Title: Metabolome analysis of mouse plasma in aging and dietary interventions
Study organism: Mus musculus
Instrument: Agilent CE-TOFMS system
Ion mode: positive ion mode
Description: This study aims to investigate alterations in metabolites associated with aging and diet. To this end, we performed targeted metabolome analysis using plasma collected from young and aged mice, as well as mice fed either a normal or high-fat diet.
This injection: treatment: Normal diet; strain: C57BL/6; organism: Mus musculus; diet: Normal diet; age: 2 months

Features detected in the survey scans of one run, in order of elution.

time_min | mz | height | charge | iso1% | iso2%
42.00 | 83.149 | 2.8e3 | - | - | -
42.03 | 75.047 | 5.5e3 | - | - | -
42.03 | 68.022 | 3.9e3 | - | - | -
42.04 | 151.090 | 4.1e3 | - | - | -
42.04 | 68.071 | 2.6e3 | - | - | -
42.05 | 369.302 | 4.1e3 | - | - | -
42.06 | 87.080 | 3.0e3 | - | - | -
42.07 | 66.743 | 4.2e3 | - | - | -
42.07 | 84.963 | 3.4e3 | - | - | -
42.08 | 165.063 | 3.4e3 | - | - | -
42.09 | 369.296 | 4.0e3 | - | - | -
42.10 | 66.024 | 8.6e3 | - | - | -
42.10 | 297.239 | 2.7e3 | - | - | -
42.11 | 66.983 | 3.2e3 | - | - | -
42.15 | 75.075 | 6.5e3 | - | - | -
42.15 | 67.026 | 3.2e3 | - | - | -
42.17 | 66.258 | 7.4e3 | - | - | -
42.18 | 65.902 | 1.0e4 | - | - | -
42.20 | 66.230 | 8.2e3 | - | - | -
42.23 | 65.841 | 1.2e4 | - | - | -
42.23 | 97.172 | 3.9e3 | - | - | -
42.24 | 162.996 | 4.2e3 | - | - | -
42.25 | 153.007 | 6.2e3 | - | - | -
42.25 | 116.996 | 6.2e3 | - | - | -
42.25 | 153.030 | 5.9e3 | - | - | -
42.25 | 195.028 | 2.7e3 | - | - | -
42.26 | 133.035 | 7.7e3 | - | - | -
42.26 | 135.002 | 6.0e3 | - | - | -
42.26 | 219.055 | 5.9e3 | - | - | -
42.27 | 66.615 | 4.6e3 | - | - | -
42.27 | 67.021 | 3.3e3 | - | - | -
42.28 | 66.502 | 5.3e3 | - | - | -
42.28 | 66.841 | 3.7e3 | - | - | -
42.31 | 66.230 | 8.0e3 | - | - | -
42.31 | 66.719 | 3.9e3 | - | - | -
42.35 | 116.986 | 5.3e3 | - | - | -
42.36 | 65.906 | 1.0e4 | - | - | -
42.36 | 162.996 | 4.1e3 | - | - | -
42.38 | 68.018 | 4.1e3 | - | - | -
42.39 | 66.686 | 4.1e3 | - | - | -
42.39 | 297.239 | 3.1e3 | - | - | -
42.40 | 66.531 | 5.0e3 | - | - | -
42.43 | 64.017 | 4.3e3 | - | - | -
42.44 | 134.997 | 5.0e3 | - | - | -
42.44 | 182.033 | 2.7e3 | - | - | -
42.45 | 68.022 | 3.9e3 | - | - | -
42.48 | 359.239 | 3.7e3 | 1 | 30 | -
42.49 | 65.822 | 1.2e4 | - | - | -
42.49 | 66.230 | 8.1e3 | - | - | -
42.50 | 251.074 | 2.5e3 | - | - | -
42.54 | 135.002 | 5.8e3 | - | - | -
42.56 | 65.837 | 1.1e4 | - | - | -
42.56 | 97.171 | 5.2e3 | - | - | -
42.57 | 107.073 | 4.1e3 | - | - | -
42.57 | 125.039 | 2.6e3 | - | - | -
42.59 | 65.991 | 8.7e3 | - | - | -
42.60 | 66.277 | 7.6e3 | - | - | -
42.63 | 66.719 | 3.9e3 | - | - | -
42.64 | 116.986 | 5.3e3 | - | - | -
42.64 | 165.058 | 3.4e3 | - | - | -
42.64 | 162.996 | 3.3e3 | - | - | -
42.65 | 66.625 | 4.5e3 | - | - | -
42.66 | 66.484 | 5.4e3 | - | - | -
42.66 | 385.291 | 2.6e3 | - | - | -
42.67 | 64.016 | 4.2e3 | - | - | -
42.67 | 64.975 | 2.6e3 | - | - | -
42.70 | 66.841 | 3.7e3 | - | - | -
42.70 | 66.889 | 3.4e3 | - | - | -
42.71 | 68.018 | 4.2e3 | - | - | -
42.73 | 174.993 | 5.3e3 | - | - | -
42.73 | 116.996 | 4.3e3 | - | - | -
42.76 | 66.253 | 7.7e3 | - | - | -
42.76 | 66.747 | 3.8e3 | - | - | -
42.76 | 83.149 | 2.9e3 | - | - | -
42.76 | 51.106 | 2.7e3 | - | - | -
42.77 | 66.024 | 8.6e3 | - | - | -
42.78 | 151.096 | 3.7e3 | - | - | -
42.78 | 74.136 | 2.5e3 | - | - | -
42.79 | 116.986 | 2.8e3 | - | - | -
42.80 | 66.860 | 3.6e3 | - | - | -
42.83 | 207.023 | 6.3e3 | - | - | -
42.83 | 191.039 | 4.0e3 | - | - | -
42.83 | 211.042 | 2.6e3 | - | - | -
42.84 | 67.389 | 2.5e3 | - | - | -
42.87 | 97.216 | 2.5e3 | - | - | -
42.88 | 251.046 | 4.4e3 | - | - | -
42.89 | 68.024 | 3.7e3 | - | - | -
42.90 | 107.072 | 3.7e3 | - | - | -
42.90 | 66.907 | 3.4e3 | - | - | -
42.91 | 223.041 | 4.8e3 | - | - | -
42.91 | 225.041 | 2.9e3 | - | - | -
42.93 | 66.526 | 4.9e3 | - | - | -
42.93 | 115.033 | 3.9e3 | - | - | -
42.93 | 267.235 | 2.6e3 | - | - | -
42.94 | 155.030 | 9.0e3 | - | - | -
42.94 | 265.027 | 5.5e3 | - | - | -
42.94 | 251.040 | 5.0e3 | - | - | -
42.94 | 237.041 | 4.7e3 | - | - | -
42.94 | 200.548 | 2.8e3 | - | - | -
42.94 | 153.030 | 2.8e3 | - | - | -
